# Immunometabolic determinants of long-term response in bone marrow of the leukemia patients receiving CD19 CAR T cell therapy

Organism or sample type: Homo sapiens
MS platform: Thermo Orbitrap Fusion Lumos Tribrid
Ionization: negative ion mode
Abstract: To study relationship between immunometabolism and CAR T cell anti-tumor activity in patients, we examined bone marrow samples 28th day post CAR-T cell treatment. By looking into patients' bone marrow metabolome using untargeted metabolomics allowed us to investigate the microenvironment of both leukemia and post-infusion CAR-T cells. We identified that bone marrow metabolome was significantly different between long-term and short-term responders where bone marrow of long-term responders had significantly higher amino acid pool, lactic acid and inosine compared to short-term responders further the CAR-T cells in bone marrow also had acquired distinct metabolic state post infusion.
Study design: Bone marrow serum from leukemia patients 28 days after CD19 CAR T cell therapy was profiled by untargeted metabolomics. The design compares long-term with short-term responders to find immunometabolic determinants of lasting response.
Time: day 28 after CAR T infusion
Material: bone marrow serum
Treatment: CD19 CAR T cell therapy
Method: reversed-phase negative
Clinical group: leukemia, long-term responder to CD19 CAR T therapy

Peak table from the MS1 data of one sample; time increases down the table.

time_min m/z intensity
1.37 341.147 2.3e5
1.37 259.016 2.2e5
1.37 276.065 2.1e5
1.37 242.033 2.0e5
1.37 348.168 9.4e5
1.37 124.122 8.1e5
1.37 115.921 6.1e5
1.37 141.913 4.6e5
1.37 394.173 4.3e5
1.37 338.139 4.1e5
1.37 473.297 3.9e5
1.37 100.934 3.9e5
1.37 427.292 3.6e5
1.37 123.946 3.6e5
1.37 357.184 3.3e5
1.37 132.924 3.2e5
1.37 215.027 2.8e5
1.37 232.055 2.7e5
1.37 252.061 2.7e5
1.37 250.065 2.6e5
1.37 240.037 2.3e5
1.37 123.902 2.3e5
1.37 112.040 2.0e5
1.37 249.995 2.0e5
1.37 260.023 2.0e5
1.38 117.929 7.6e5
1.38 340.118 3.4e5
1.38 161.046 2.9e5
1.39 278.910 6.1e5
1.39 276.913 6.0e5
1.39 259.981 4.6e5
1.39 240.937 3.3e5
1.39 242.934 2.1e5
1.40 270.010 5.1e5
1.41 144.967 8.6e5
1.41 154.996 3.7e5
1.41 673.231 3.1e5
1.41 146.964 2.9e5
1.41 157.901 2.6e5
1.41 183.848 2.4e5
1.42 228.846 3.7e5
1.42 230.843 2.8e5
1.43 201.802 1.2e6
1.43 220.814 8.3e5
1.43 218.817 8.1e5
1.43 222.811 3.0e5
1.43 181.838 2.9e5
1.43 247.850 2.6e5
1.43 249.847 2.6e5
1.43 217.083 2.2e5
1.44 153.031 7.4e5
1.44 193.816 5.3e5
1.44 301.021 5.3e5
1.44 311.050 2.9e5
1.44 166.018 2.5e5
1.44 160.913 2.4e5
1.44 187.109 2.2e5
1.44 196.811 2.1e5
1.45 146.082 1.3e6
1.45 209.834 1.3e6
1.45 217.866 1.2e6
1.45 225.897 9.9e5
1.45 188.908 9.5e5
1.45 127.870 8.6e5
1.45 163.847 4.8e5
1.45 145.931 4.8e5
1.45 161.850 4.5e5
1.45 190.905 4.4e5
1.45 135.902 4.3e5
1.45 221.843 3.6e5
1.45 351.057 3.6e5
1.45 174.956 3.4e5
1.45 227.894 3.1e5
1.45 132.918 2.8e5
1.45 203.844 2.6e5
1.45 164.927 2.3e5
1.45 162.894 2.0e5
1.45 219.846 5.9e5
1.45 172.937 4.2e5
1.45 170.942 4.2e5
1.45 207.931 3.8e5
1.45 265.851 2.1e5
1.46 281.055 3.4e5
1.46 196.941 2.3e5
1.47 245.078 5.4e5
1.47 386.216 4.1e5
1.47 116.035 4.1e5
1.47 246.962 2.3e5
1.47 291.084 2.2e5
1.48 320.959 9.8e5
1.48 235.009 9.6e5
1.48 414.990 8.0e5
1.48 306.939 6.3e5
1.48 456.957 4.8e5
1.48 379.013 4.0e5
1.48 166.014 3.6e5
1.48 416.987 3.6e5
1.48 329.860 3.4e5
1.48 327.863 3.3e5
1.48 459.915 3.0e5
1.48 292.894 2.7e5
1.49 124.015 1.4e6
1.49 476.185 1.2e6
1.49 697.205 8.8e5
1.49 119.035 8.5e5
1.49 561.180 8.0e5
1.49 264.988 6.8e5
1.49 373.026 6.7e5
1.49 345.941 6.5e5
1.49 267.946 6.3e5
1.49 318.980 5.9e5
1.49 313.043 5.9e5
1.49 286.970 4.9e5
1.49 196.143 4.8e5
1.49 248.936 4.6e5
1.49 278.124 4.1e5
1.49 187.072 3.4e5
1.49 165.006 3.2e5
1.49 264.952 2.9e5
1.49 116.072 2.7e5
1.49 384.933 2.3e5
1.49 381.934 2.0e5
1.49 347.938 2.0e5
1.50 412.983 1.0e6
1.50 372.024 6.2e5
1.50 503.015 6.2e5
1.50 421.978 5.8e5
1.50 420.124 5.7e5
1.50 101.024 5.5e5
1.50 174.041 4.2e5
1.50 344.133 3.1e5
1.50 269.879 2.7e5
1.50 524.997 2.5e5
1.50 287.958 2.4e5
1.50 322.152 2.3e5
1.50 224.024 2.3e5
1.51 242.979 1.4e6
1.51 269.088 6.7e5
1.51 311.009 4.5e5
1.51 155.952 4.1e5
1.51 187.978 4.1e5
1.51 312.009 4.0e5
1.51 229.972 3.9e5
1.51 240.984 3.8e5
1.51 123.946 3.2e5
1.51 348.102 3.1e5
1.51 234.915 2.9e5
1.51 188.949 2.6e5
1.51 173.963 2.6e5
1.51 133.051 2.1e5
1.51 232.914 2.1e5
1.51 257.028 2.0e5
1.52 257.819 1.5e6
1.52 258.949 1.1e6
1.52 203.014 6.6e5
1.52 343.981 5.4e5
1.52 263.009 5.1e5
1.52 217.883 3.3e5
1.52 267.982 3.2e5
1.52 333.991 3.2e5
1.52 332.991 3.1e5
1.52 402.974 3.0e5
1.52 169.899 2.7e5
1.52 232.976 2.7e5
1.52 234.976 2.6e5
1.52 455.948 2.5e5
1.52 307.035 2.4e5
1.52 447.001 2.4e5
1.52 208.974 2.1e5
1.53 125.873 1.4e6
1.53 392.945 4.8e5
1.53 223.918 4.7e5
1.53 147.030 4.1e5
1.53 178.920 3.9e5
1.53 318.961 3.3e5
1.53 211.894 2.1e5
1.53 273.901 2.0e5
1.54 127.870 9.1e5
1.54 233.947 5.7e5
1.54 259.816 5.4e5
1.54 171.947 3.8e5
1.54 193.816 3.6e5
1.54 228.942 2.3e5
1.54 218.982 2.2e5
1.55 196.957 1.3e6
1.55 151.007 4.6e5
1.55 114.027 4.4e5
1.55 270.958 4.3e5
1.55 186.928 4.3e5
1.55 122.894 3.9e5
1.55 441.007 2.3e5
1.55 168.962 2.1e5
1.56 328.993 1.2e6
1.56 359.970 5.5e5
1.56 307.059 5.2e5
1.56 337.988 2.8e5
1.56 329.041 2.4e5
1.57 274.985 6.0e5
1.57 175.025 3.7e5
1.57 112.015 3.3e5
